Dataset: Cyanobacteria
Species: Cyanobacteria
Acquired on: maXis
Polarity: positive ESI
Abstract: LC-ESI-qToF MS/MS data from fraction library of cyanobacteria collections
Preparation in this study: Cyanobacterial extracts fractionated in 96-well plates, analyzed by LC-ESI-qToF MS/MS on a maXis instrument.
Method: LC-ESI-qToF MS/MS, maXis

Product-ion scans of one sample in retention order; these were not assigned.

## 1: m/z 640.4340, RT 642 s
# BIG PEAKS (>25%)
640.442
# MID-SIZE PEAKS (5-25%)
200.955, 226.955, 283.264, 311.300, 362.931, 440.945, 441.298, 477.295, 504.931, 551.382, 569.315, 637.408, 638.685

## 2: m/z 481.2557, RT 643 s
# BIG PEAKS (>25%)
441.299, 442.302
# MID-SIZE PEAKS (5-25%)
129.988, 134.097, 474.321
# SMALL PEAKS (<5%)
243.946, 276.086, 315.172, 343.125, 375.189, 398.838, 437.236, 459.308, 478.322

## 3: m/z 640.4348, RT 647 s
# BIG PEAKS (>25%)
640.443
# MID-SIZE PEAKS (5-25%)
214.160, 226.951, 230.943, 244.171, 283.264, 312.299, 569.309, 608.354, 608.840, 624.426, 637.973, 638.615, 638.683

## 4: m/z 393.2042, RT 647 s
# BIG PEAKS (>25%)
127.158, 158.960, 185.005, 205.187, 265.960, 270.994, 315.161, 320.105, 326.902, 327.208, 374.046, 386.980, 391.205, 391.265

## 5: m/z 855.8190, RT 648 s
# BIG PEAKS (>25%)
441.297, 442.302
# MID-SIZE PEAKS (5-25%)
158.964, 226.953, 427.282, 455.307
# SMALL PEAKS (<5%)
206.956, 308.907, 320.875, 379.124, 385.092, 395.914, 852.705, 853.601

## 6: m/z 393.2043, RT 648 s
# BIG PEAKS (>25%)
393.210
# MID-SIZE PEAKS (5-25%)
149.027, 216.022, 226.952, 227.952, 249.184, 276.721, 313.154, 325.055, 325.242, 326.963, 351.260, 390.250, 391.171

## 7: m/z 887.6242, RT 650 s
# BIG PEAKS (>25%)
455.313, 456.318
# MID-SIZE PEAKS (5-25%)
226.949, 294.217, 315.154, 316.154, 362.927, 430.911, 454.920, 469.329, 471.284, 712.395, 815.515, 885.586

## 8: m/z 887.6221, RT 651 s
# BIG PEAKS (>25%)
455.313, 456.318
# MID-SIZE PEAKS (5-25%)
226.950, 311.294, 315.150, 375.942, 455.395, 457.276, 457.316, 469.291, 471.283, 607.297, 719.354, 885.588

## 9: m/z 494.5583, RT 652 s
# BIG PEAKS (>25%)
226.950, 455.312, 456.318, 494.564
# MID-SIZE PEAKS (5-25%)
158.961, 240.142, 243.252, 359.873, 395.229, 424.273, 428.226, 457.316, 491.303, 492.303

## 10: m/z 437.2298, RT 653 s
# BIG PEAKS (>25%)
437.235
# MID-SIZE PEAKS (5-25%)
165.018, 189.959, 214.247, 224.105, 227.199, 315.164, 320.860, 334.789, 371.162, 391.160, 434.285, 435.193, 435.290

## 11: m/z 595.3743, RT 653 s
# BIG PEAKS (>25%)
595.381
# MID-SIZE PEAKS (5-25%)
103.080, 132.993, 184.889, 223.063, 226.957, 252.880, 362.927, 402.267, 442.882, 524.834, 525.288, 528.872, 563.329

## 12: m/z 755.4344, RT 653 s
# BIG PEAKS (>25%)
710.383, 711.379, 712.381
# MID-SIZE PEAKS (5-25%)
695.348, 696.357, 709.384, 713.386
# SMALL PEAKS (<5%)
226.948, 632.421, 656.322, 694.357, 714.386, 752.411, 753.400

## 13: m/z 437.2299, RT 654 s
# BIG PEAKS (>25%)
434.283, 437.235
# MID-SIZE PEAKS (5-25%)
122.113, 128.159, 156.072, 158.962, 184.893, 185.889, 289.177, 301.962, 320.859, 371.164, 376.285, 435.336

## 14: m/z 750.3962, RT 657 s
# BIG PEAKS (>25%)
709.381, 710.384, 711.381
# MID-SIZE PEAKS (5-25%)
712.382
# SMALL PEAKS (<5%)
226.950, 693.345, 694.354, 695.348, 713.381

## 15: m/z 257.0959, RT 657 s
# BIG PEAKS (>25%)
257.098
# MID-SIZE PEAKS (5-25%)
129.986, 214.947

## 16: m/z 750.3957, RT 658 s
# BIG PEAKS (>25%)
709.379, 710.382, 711.379
# MID-SIZE PEAKS (5-25%)
712.382
# SMALL PEAKS (<5%)
226.950, 693.349, 694.346, 695.346, 713.382, 746.845, 750.404

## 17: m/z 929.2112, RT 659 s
# BIG PEAKS (>25%)
929.225
# MID-SIZE PEAKS (5-25%)
158.967, 223.068, 226.947, 265.964, 320.865, 356.077, 372.101, 388.852, 432.099, 445.113, 486.274, 926.256, 927.570

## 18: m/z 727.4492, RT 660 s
# BIG PEAKS (>25%)
125.108, 226.952, 241.102, 242.935, 320.860, 398.857, 441.293, 442.296, 455.318, 597.028, 685.433, 693.930, 725.442, 725.681

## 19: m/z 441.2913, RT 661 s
# BIG PEAKS (>25%)
441.298
# MID-SIZE PEAKS (5-25%)
438.505
# SMALL PEAKS (<5%)
200.981, 226.945, 290.006, 355.221, 401.273, 426.029, 438.241, 438.466, 439.133, 439.241, 439.505, 439.750

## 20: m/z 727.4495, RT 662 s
# BIG PEAKS (>25%)
727.459
# MID-SIZE PEAKS (5-25%)
150.130, 158.962, 226.952, 252.881, 321.866, 371.171, 391.204, 472.203, 500.936, 592.818, 685.431, 686.441, 724.532

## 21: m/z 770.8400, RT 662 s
# BIG PEAKS (>25%)
158.964, 226.953, 430.911, 498.899
# MID-SIZE PEAKS (5-25%)
362.931, 371.160, 418.912, 441.290, 500.891, 566.892, 632.487, 634.876, 701.373, 702.857

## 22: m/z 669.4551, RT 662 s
# BIG PEAKS (>25%)
226.952, 283.261, 311.293, 667.394, 669.464
# MID-SIZE PEAKS (5-25%)
265.964, 282.321, 283.295, 362.926, 393.241, 419.189, 566.893, 605.421, 667.536

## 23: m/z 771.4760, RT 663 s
# BIG PEAKS (>25%)
158.965, 226.950, 430.915, 566.897, 771.485
# MID-SIZE PEAKS (5-25%)
197.974, 362.928, 498.908, 499.909, 569.468, 634.884, 758.379, 768.527, 769.534

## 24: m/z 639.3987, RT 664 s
# BIG PEAKS (>25%)
639.407
# MID-SIZE PEAKS (5-25%)
158.974, 162.060, 255.233, 259.133, 282.314, 283.262, 310.309, 311.292, 391.199, 401.947, 478.551, 569.308, 637.403

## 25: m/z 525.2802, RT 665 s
# BIG PEAKS (>25%)
455.310, 522.595, 525.285
# MID-SIZE PEAKS (5-25%)
109.085, 115.074, 140.144, 184.888, 250.899, 320.861, 456.321, 459.286, 488.823, 522.807, 523.604

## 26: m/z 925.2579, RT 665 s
# BIG PEAKS (>25%)
223.061, 226.951, 285.012, 359.028, 371.099, 372.104, 429.085, 445.120, 446.125, 537.223, 922.013, 923.004, 923.552, 925.266

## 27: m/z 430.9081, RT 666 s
# BIG PEAKS (>25%)
226.952
# MID-SIZE PEAKS (5-25%)
135.118, 150.035, 158.964, 167.041, 204.131, 265.960, 311.299, 320.856, 374.263, 415.257, 428.366, 429.213, 429.320

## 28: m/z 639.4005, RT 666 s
# BIG PEAKS (>25%)
158.965, 199.093, 221.139, 226.957, 243.177, 255.230, 282.297, 283.262, 284.265, 313.263, 372.162, 569.316, 571.406, 637.386

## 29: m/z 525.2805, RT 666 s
# BIG PEAKS (>25%)
522.600, 523.600, 525.287
# MID-SIZE PEAKS (5-25%)
133.092, 149.130, 182.892, 227.208, 265.963, 396.179, 398.710, 455.309, 457.312, 522.309, 522.803

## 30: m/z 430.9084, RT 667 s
# BIG PEAKS (>25%)
226.953
# MID-SIZE PEAKS (5-25%)
158.965, 227.957, 294.939, 311.294, 312.294, 428.355, 429.168, 429.314
# SMALL PEAKS (<5%)
149.023, 309.282, 320.863, 415.254, 429.247

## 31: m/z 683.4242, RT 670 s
# BIG PEAKS (>25%)
683.434
# MID-SIZE PEAKS (5-25%)
158.966, 226.949, 294.940, 443.305, 467.803, 523.259, 530.879, 600.828, 613.343, 617.488, 634.737, 680.585, 681.422

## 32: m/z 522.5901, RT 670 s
# BIG PEAKS (>25%)
522.594
# MID-SIZE PEAKS (5-25%)
184.890, 252.874, 270.268, 298.345, 320.866, 337.146, 388.851, 455.322, 487.817, 519.264, 519.349, 520.349, 520.817

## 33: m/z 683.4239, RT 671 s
# BIG PEAKS (>25%)
683.433
# MID-SIZE PEAKS (5-25%)
149.079, 158.963, 221.118, 226.948, 242.920, 310.315, 312.299, 318.321, 431.920, 469.217, 614.341, 680.995, 681.416

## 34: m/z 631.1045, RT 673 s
# BIG PEAKS (>25%)
631.113
# MID-SIZE PEAKS (5-25%)
158.966, 226.952, 362.929, 430.913, 498.904
# SMALL PEAKS (<5%)
109.000, 109.087, 203.064, 243.183, 252.877, 363.176, 595.848, 629.460

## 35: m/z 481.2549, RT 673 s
# BIG PEAKS (>25%)
441.299, 442.297
# MID-SIZE PEAKS (5-25%)
95.048, 122.093, 141.017, 145.959, 163.114, 187.828, 212.231, 226.952, 314.088, 376.259, 413.257, 441.255

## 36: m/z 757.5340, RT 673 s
# BIG PEAKS (>25%)
158.963, 226.951, 227.055, 252.877, 337.132, 420.877, 421.785, 430.911, 447.994, 603.441, 623.496, 672.950, 755.449, 755.663

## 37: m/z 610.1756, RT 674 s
# BIG PEAKS (>25%)
355.071, 356.072
# MID-SIZE PEAKS (5-25%)
149.045, 221.085, 222.084, 239.095, 266.999, 281.051, 285.011, 299.064, 357.069, 371.102, 400.985, 577.125

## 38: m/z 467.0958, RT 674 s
# BIG PEAKS (>25%)
107.045, 226.949, 265.968, 270.818, 324.138, 335.143, 402.231, 427.290, 464.285, 465.324

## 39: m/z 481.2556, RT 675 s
# BIG PEAKS (>25%)
315.158, 441.296, 442.298, 479.311
# MID-SIZE PEAKS (5-25%)
226.953, 227.950, 240.099, 341.983, 343.914, 373.246, 464.812, 478.321, 478.443, 478.504

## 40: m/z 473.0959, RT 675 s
# BIG PEAKS (>25%)
470.101, 471.101, 473.101
# MID-SIZE PEAKS (5-25%)
172.114, 173.120, 200.956, 265.962, 459.272, 470.291, 470.328, 471.321, 471.358
# SMALL PEAKS (<5%)
304.106, 469.096

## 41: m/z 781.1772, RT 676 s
# BIG PEAKS (>25%)
158.962, 207.029, 299.070, 301.065, 341.027, 356.070, 357.064, 371.103, 372.101, 373.103, 374.094, 429.090, 445.120, 446.118

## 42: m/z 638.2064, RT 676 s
# BIG PEAKS (>25%)
158.964, 226.949, 283.260, 311.291, 362.927, 364.930, 430.917, 431.921, 627.583, 634.118, 635.112, 635.405, 636.111, 638.215

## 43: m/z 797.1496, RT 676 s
# BIG PEAKS (>25%)
122.983, 226.954, 320.868, 359.058, 385.197, 467.113, 498.906, 524.846, 603.382, 793.545, 793.629, 794.552, 794.595, 795.536

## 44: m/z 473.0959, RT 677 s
# BIG PEAKS (>25%)
470.100, 470.333, 471.101
# MID-SIZE PEAKS (5-25%)
116.054, 172.117, 188.115, 236.034, 265.963, 469.108, 470.293, 471.250, 471.286, 471.331, 473.103

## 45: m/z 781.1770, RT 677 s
# BIG PEAKS (>25%)
781.189
# SMALL PEAKS (<5%)
223.063, 226.952, 297.088, 299.067, 355.070, 371.102, 372.102, 373.099, 445.123, 446.122, 447.115, 504.102, 778.224

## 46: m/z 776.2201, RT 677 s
# BIG PEAKS (>25%)
223.063, 225.046, 267.000, 281.050, 285.011, 299.065, 355.070, 356.072, 371.101, 372.099, 429.089, 445.122, 503.102
# MID-SIZE PEAKS (5-25%)
359.027

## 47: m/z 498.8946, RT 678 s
# BIG PEAKS (>25%)
158.962, 226.952, 362.928, 455.314
# MID-SIZE PEAKS (5-25%)
275.111, 294.941, 315.193, 388.848, 430.916, 463.770, 478.517, 496.316, 496.822, 497.265

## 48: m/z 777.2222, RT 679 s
# BIG PEAKS (>25%)
226.954, 252.883, 300.956, 355.072, 371.094, 408.211, 519.137, 741.205, 773.481, 773.575, 773.951, 774.875, 775.042, 775.668

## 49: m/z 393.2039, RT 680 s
# BIG PEAKS (>25%)
393.209
# MID-SIZE PEAKS (5-25%)
226.948
# SMALL PEAKS (<5%)
158.964, 177.090, 209.093, 222.119, 231.127, 243.145, 323.113, 327.225, 363.311, 374.203, 391.190, 391.268

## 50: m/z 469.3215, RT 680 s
# BIG PEAKS (>25%)
265.962, 467.102, 469.326
# MID-SIZE PEAKS (5-25%)
156.146, 158.967, 172.115, 200.956, 238.101, 334.975, 339.191, 403.180, 466.324, 467.243, 467.320

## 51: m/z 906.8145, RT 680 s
# BIG PEAKS (>25%)
226.950, 903.562, 904.569
# MID-SIZE PEAKS (5-25%)
362.925, 430.913, 460.228, 566.901, 575.256, 661.459, 702.860, 770.847, 771.841, 902.569, 903.699

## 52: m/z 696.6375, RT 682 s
# BIG PEAKS (>25%)
226.953, 311.300, 430.910, 627.876, 693.484, 694.487, 696.647
# MID-SIZE PEAKS (5-25%)
148.046, 173.114, 205.122, 282.947, 326.312, 631.147, 694.318

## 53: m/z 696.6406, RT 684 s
# BIG PEAKS (>25%)
153.152, 203.032, 214.154, 226.949, 268.305, 282.288, 300.294, 311.297, 312.297, 319.130, 423.093, 452.436, 693.476, 696.648

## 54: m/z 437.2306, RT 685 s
# BIG PEAKS (>25%)
437.236
# MID-SIZE PEAKS (5-25%)
122.097, 129.995, 172.115, 184.895, 221.154, 303.933, 433.517, 434.289, 435.295
# SMALL PEAKS (<5%)
307.817, 346.276, 373.222, 413.901

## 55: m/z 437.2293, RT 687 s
# BIG PEAKS (>25%)
153.005, 161.059, 228.271, 253.881, 265.146, 300.961, 301.178, 320.862, 360.243, 371.061, 371.157, 381.289, 434.281, 435.233

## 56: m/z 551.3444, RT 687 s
# BIG PEAKS (>25%)
122.097, 243.975, 265.966, 282.309, 313.179, 313.216, 314.184, 322.356, 464.515, 477.781, 481.264, 483.274, 528.086, 543.392

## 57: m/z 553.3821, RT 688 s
# BIG PEAKS (>25%)
551.354, 553.388
# MID-SIZE PEAKS (5-25%)
313.182, 550.627, 551.635
# SMALL PEAKS (<5%)
122.098, 198.871, 215.035, 216.926, 282.322, 294.938, 467.178, 551.459, 551.817

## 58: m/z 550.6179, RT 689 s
# BIG PEAKS (>25%)
130.162, 173.087, 263.282, 282.316, 298.173, 298.310, 298.351, 313.182, 481.262, 518.350, 547.596, 548.424
# MID-SIZE PEAKS (5-25%)
139.079, 200.967

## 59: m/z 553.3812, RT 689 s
# BIG PEAKS (>25%)
313.177, 550.628, 551.350, 551.632, 553.388
# MID-SIZE PEAKS (5-25%)
166.085, 226.255, 254.285, 263.192, 282.963, 314.186, 338.382, 418.932, 482.263

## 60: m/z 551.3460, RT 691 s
# BIG PEAKS (>25%)
122.097, 130.162, 200.046, 254.279, 255.160, 255.297, 282.317, 370.846, 465.251, 481.260, 518.339, 539.289, 548.355, 548.422

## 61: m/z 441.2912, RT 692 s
# BIG PEAKS (>25%)
441.294
# MID-SIZE PEAKS (5-25%)
275.119, 371.161, 438.239, 439.160, 439.224, 439.344
# SMALL PEAKS (<5%)
233.113, 315.169, 338.159, 372.164, 376.250, 405.278, 438.303

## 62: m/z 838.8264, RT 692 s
# BIG PEAKS (>25%)
226.951
# MID-SIZE PEAKS (5-25%)
282.311, 384.943, 430.909, 431.923, 469.945, 505.874, 566.890, 567.889, 634.869, 702.871, 771.483, 772.472, 836.537

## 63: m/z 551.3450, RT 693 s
# BIG PEAKS (>25%)
129.985, 241.284, 244.943, 254.288, 282.316, 298.312, 299.349, 362.937, 413.981, 450.524, 481.264, 483.343, 506.290, 521.366

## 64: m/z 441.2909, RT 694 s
# BIG PEAKS (>25%)
275.122, 315.108, 315.169, 371.162, 437.252, 438.238, 439.236, 439.272
# MID-SIZE PEAKS (5-25%)
160.098, 203.137, 239.988, 244.084, 355.064, 404.237

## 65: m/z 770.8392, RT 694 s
# BIG PEAKS (>25%)
226.951, 362.928, 430.914, 498.899, 566.895, 634.873
# MID-SIZE PEAKS (5-25%)
158.968, 294.063, 294.942, 455.985, 565.802, 605.059, 631.966, 647.464

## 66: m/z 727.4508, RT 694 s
# BIG PEAKS (>25%)
155.074, 226.949, 261.110, 262.263, 367.127, 424.047, 430.919, 592.817, 593.809, 685.431, 686.444, 695.965, 724.602, 725.694

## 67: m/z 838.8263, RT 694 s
# BIG PEAKS (>25%)
226.951, 566.888, 702.861
# MID-SIZE PEAKS (5-25%)
265.961, 294.944, 360.031, 362.930, 430.919, 431.919, 498.901, 551.512, 567.891, 703.877, 771.482

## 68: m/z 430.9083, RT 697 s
# BIG PEAKS (>25%)
226.951
# MID-SIZE PEAKS (5-25%)
158.964, 227.955, 311.291, 429.319
# SMALL PEAKS (<5%)
135.104, 165.102, 228.954, 287.139, 312.299, 342.225, 362.928, 428.372, 429.380

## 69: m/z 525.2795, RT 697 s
# BIG PEAKS (>25%)
522.589, 523.602, 525.285
# MID-SIZE PEAKS (5-25%)
184.892, 265.957, 268.295, 286.320, 320.863, 364.933, 388.856, 489.813, 492.822, 522.369, 522.435

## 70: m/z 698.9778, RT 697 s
# BIG PEAKS (>25%)
226.952, 311.289, 430.910, 696.654, 697.446
# MID-SIZE PEAKS (5-25%)
158.966, 279.120, 294.943, 312.299, 380.384, 498.897, 566.892, 696.462, 696.502

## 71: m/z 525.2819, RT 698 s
# BIG PEAKS (>25%)
522.596, 525.286
# MID-SIZE PEAKS (5-25%)
129.992, 130.153, 150.018, 158.964, 254.286, 433.218, 455.310, 469.353, 483.338, 522.347, 522.383, 523.591

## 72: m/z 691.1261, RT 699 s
# BIG PEAKS (>25%)
691.133
# MID-SIZE PEAKS (5-25%)
220.107, 226.953, 257.093, 402.254, 420.884, 451.170, 455.322, 622.885, 687.612, 688.607, 688.763, 689.398, 689.513

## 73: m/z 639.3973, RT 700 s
# BIG PEAKS (>25%)
226.956, 257.071, 282.317, 283.274, 284.267, 351.387, 469.362, 473.200, 549.639, 569.313, 600.422, 606.396, 637.380, 637.492

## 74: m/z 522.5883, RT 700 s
# BIG PEAKS (>25%)
522.595
# MID-SIZE PEAKS (5-25%)
90.975, 136.058, 163.035, 284.304, 375.205, 405.849, 455.348, 485.787, 503.973, 519.313, 519.826, 520.340, 520.565

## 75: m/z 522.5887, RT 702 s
# BIG PEAKS (>25%)
184.889, 320.860, 455.308, 522.596
# MID-SIZE PEAKS (5-25%)
182.889, 252.877, 254.306, 260.927, 298.974, 456.846, 463.307, 464.550, 483.378, 520.570

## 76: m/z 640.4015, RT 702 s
# BIG PEAKS (>25%)
226.953, 569.312, 638.609, 640.409
# MID-SIZE PEAKS (5-25%)
158.964, 199.098, 283.269, 284.267, 300.966, 439.223, 507.141, 525.601, 584.400, 638.397

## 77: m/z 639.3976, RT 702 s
# BIG PEAKS (>25%)
639.406
# MID-SIZE PEAKS (5-25%)
158.965, 226.958, 227.960, 242.929, 255.227, 283.259, 311.295, 362.931, 431.916, 447.901, 569.314, 636.399, 637.378

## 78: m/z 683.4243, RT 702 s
# BIG PEAKS (>25%)
683.433
# MID-SIZE PEAKS (5-25%)
190.972, 200.959, 226.951, 228.211, 252.152, 267.158, 281.078, 282.100, 299.057, 311.301, 315.178, 331.181, 681.533

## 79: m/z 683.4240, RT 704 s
# BIG PEAKS (>25%)
683.434
# MID-SIZE PEAKS (5-25%)
226.949, 362.927, 613.337, 663.443
# SMALL PEAKS (<5%)
155.079, 209.039, 227.967, 243.943, 253.161, 319.229, 325.069, 430.910, 680.468

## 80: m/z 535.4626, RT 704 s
# BIG PEAKS (>25%)
134.999, 254.281, 256.264, 265.963, 282.328, 285.306, 401.929, 494.528, 498.297, 532.556, 532.867, 533.302, 533.358, 533.573

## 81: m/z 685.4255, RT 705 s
# BIG PEAKS (>25%)
683.433, 685.430
# MID-SIZE PEAKS (5-25%)
158.962, 226.948, 265.957, 287.139, 289.163, 371.095, 430.921, 446.326, 481.380, 510.355, 623.753, 651.867

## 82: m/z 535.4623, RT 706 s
# BIG PEAKS (>25%)
158.966, 208.881, 221.986, 226.953, 265.964, 284.299, 321.341, 368.121, 520.607, 532.365, 533.296, 533.366, 533.405, 533.573

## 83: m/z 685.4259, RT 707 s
# BIG PEAKS (>25%)
683.433
# MID-SIZE PEAKS (5-25%)
150.132, 173.061, 226.953, 228.960, 294.938, 379.909, 411.378, 430.909, 619.523, 622.413, 662.745, 664.466, 683.358

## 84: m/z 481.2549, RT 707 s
# BIG PEAKS (>25%)
226.954, 333.167, 441.298, 442.295, 479.348
# MID-SIZE PEAKS (5-25%)
107.966, 155.149, 209.039, 240.284, 265.966, 441.129, 474.962, 478.328, 479.287

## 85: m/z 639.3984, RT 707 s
# BIG PEAKS (>25%)
639.407
# MID-SIZE PEAKS (5-25%)
200.949, 207.210, 216.933, 226.950, 242.913, 311.292, 475.206, 511.440, 569.312, 618.398, 636.919, 637.396, 637.514

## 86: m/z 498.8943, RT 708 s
# BIG PEAKS (>25%)
226.952
# MID-SIZE PEAKS (5-25%)
90.975, 129.990, 158.966, 227.954, 294.938, 362.926, 362.967, 455.300, 465.305, 495.531, 495.574, 496.532, 497.306

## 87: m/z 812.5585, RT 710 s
# BIG PEAKS (>25%)
150.128
# MID-SIZE PEAKS (5-25%)
151.132, 226.951, 234.995, 362.927
# SMALL PEAKS (<5%)
135.103, 157.056, 158.965, 200.952, 303.142, 336.941, 537.903, 605.915, 809.726

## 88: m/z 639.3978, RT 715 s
# BIG PEAKS (>25%)
158.967, 226.954, 243.115, 265.964, 283.266, 284.268, 295.202, 311.298, 362.924, 430.906, 473.203, 569.315, 570.304, 636.358

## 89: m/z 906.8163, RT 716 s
# BIG PEAKS (>25%)
226.952, 430.910, 903.577
# MID-SIZE PEAKS (5-25%)
158.962, 283.278, 515.245, 576.253, 594.285, 634.871, 662.309, 702.861, 770.846, 904.584, 904.688

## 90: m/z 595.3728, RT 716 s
# BIG PEAKS (>25%)
525.285, 595.381
# MID-SIZE PEAKS (5-25%)
158.961, 173.083, 217.103, 243.128, 252.880, 320.864, 320.893, 362.922, 456.837, 527.913, 544.897, 547.283

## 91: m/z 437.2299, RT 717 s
# BIG PEAKS (>25%)
144.102, 201.084, 227.125, 253.121, 265.955, 300.964, 300.998, 371.159, 415.280, 434.290, 435.214, 435.256, 435.291, 435.692
